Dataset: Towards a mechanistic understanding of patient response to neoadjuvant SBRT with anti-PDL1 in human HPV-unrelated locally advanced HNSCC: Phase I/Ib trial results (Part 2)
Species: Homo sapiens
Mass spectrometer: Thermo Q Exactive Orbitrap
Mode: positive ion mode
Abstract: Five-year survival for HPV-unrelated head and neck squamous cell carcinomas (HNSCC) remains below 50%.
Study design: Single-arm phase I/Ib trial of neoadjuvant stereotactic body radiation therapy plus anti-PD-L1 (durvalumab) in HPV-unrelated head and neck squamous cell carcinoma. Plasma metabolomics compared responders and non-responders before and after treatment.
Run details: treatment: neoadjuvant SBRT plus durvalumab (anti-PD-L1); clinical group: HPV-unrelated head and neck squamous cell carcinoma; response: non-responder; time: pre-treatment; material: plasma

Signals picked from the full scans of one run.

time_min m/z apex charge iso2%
1.92 343.787 5.5e4 - -
1.92 508.375 5.3e4 - -
1.92 145.030 5.2e4 - -
1.92 502.347 5.1e4 - -
1.92 149.060 4.9e4 - -
1.92 152.070 4.7e4 - -
1.92 538.307 4.5e4 - -
1.92 370.066 4.5e4 - -
1.92 133.063 4.3e4 - -
1.92 794.604 4.1e4 - -
1.92 310.654 4.1e4 - -
1.92 311.152 4.0e4 - -
1.92 401.263 6.7e4 - -
1.92 537.307 6.2e4 2 -
1.92 110.522 5.8e4 - -
1.92 200.237 3.9e4 - -
1.93 361.219 1.5e5 - -
1.93 388.305 1.1e5 - -
1.93 255.206 9.3e4 - -
1.93 172.152 4.0e4 - -
1.93 479.327 3.7e4 - -
1.93 139.111 3.3e4 - -
1.93 226.180 3.7e5 1 -
1.93 244.190 3.3e5 - -
1.93 290.139 1.5e5 2 -
1.93 537.251 1.4e5 - -
1.93 466.316 9.1e4 - -
1.93 310.154 9.1e4 - -
1.93 251.127 5.1e4 - -
1.93 304.230 4.6e4 - -
1.93 83.085 2.9e4 - -
1.93 295.226 1.9e4 - -
1.95 214.253 8.7e4 - -
1.95 358.294 1.7e5 - -
1.95 344.014 3.1e4 - -
1.95 558.260 3.0e4 - -
1.96 121.966 1.2e5 - -
1.96 330.245 9.6e4 - -
1.96 814.686 9.3e4 - -
1.96 730.593 8.3e4 - -
1.96 768.588 7.2e4 - -
1.96 744.553 4.8e4 - -
1.96 227.200 4.3e4 - -
1.96 228.268 3.9e4 - -
1.96 718.538 3.6e4 - -
1.96 140.996 3.4e4 - -
1.96 795.608 3.2e4 - -
1.96 183.149 2.7e4 - -
1.96 123.117 2.7e4 - -
1.96 158.998 2.9e5 - -
1.96 808.582 2.7e5 - -
1.96 785.651 1.6e5 1 -
1.96 160.996 1.4e5 - -
1.96 780.550 1.3e5 - -
1.96 302.305 1.3e5 - -
1.96 343.285 1.2e5 - -
1.96 131.962 9.6e4 - -
1.96 675.543 8.4e4 - -
1.96 789.616 7.5e4 - -
1.96 732.553 6.7e4 - -
1.96 123.964 6.6e4 - -
1.96 766.573 6.5e4 1 -
1.96 352.291 5.9e4 - -
1.96 213.196 4.6e4 - -
1.96 757.557 4.4e4 - -
1.96 338.341 4.4e4 - -
1.96 151.111 4.2e4 - -
1.96 540.365 4.1e4 - -
1.96 254.247 3.4e4 - -
1.96 584.277 3.4e4 - -
1.96 478.331 3.2e4 - -
1.96 401.762 3.1e4 - -
1.96 133.101 2.8e4 - -
1.97 810.599 2.7e5 1 -
1.97 731.605 2.2e5 1 -
1.97 811.667 1.8e5 - -
1.97 186.131 1.6e5 - -
1.97 812.615 1.5e5 - -
1.97 359.221 1.4e5 - -
1.97 510.355 7.5e4 1 -
1.97 734.567 6.7e4 - -
1.97 834.599 6.2e4 1 -
1.97 744.588 5.1e4 - -
1.97 169.122 4.8e4 - -
1.97 799.668 4.7e4 - -
1.97 129.958 4.4e4 - -
1.97 772.584 4.0e4 - -
1.97 83.083 2.6e4 - -
1.97 726.560 2.5e4 - -
1.97 343.295 3.5e5 - -
1.97 223.096 1.3e5 - -
1.97 181.086 1.0e5 - -
1.97 214.180 1.0e5 - -
1.97 270.315 3.6e4 - -
1.97 240.232 3.5e4 - -
1.97 832.583 3.5e4 - -
1.97 836.611 3.3e4 - -
1.97 407.747 2.1e4 - -
1.98 300.289 6.3e4 - -
1.98 227.164 4.7e4 - -
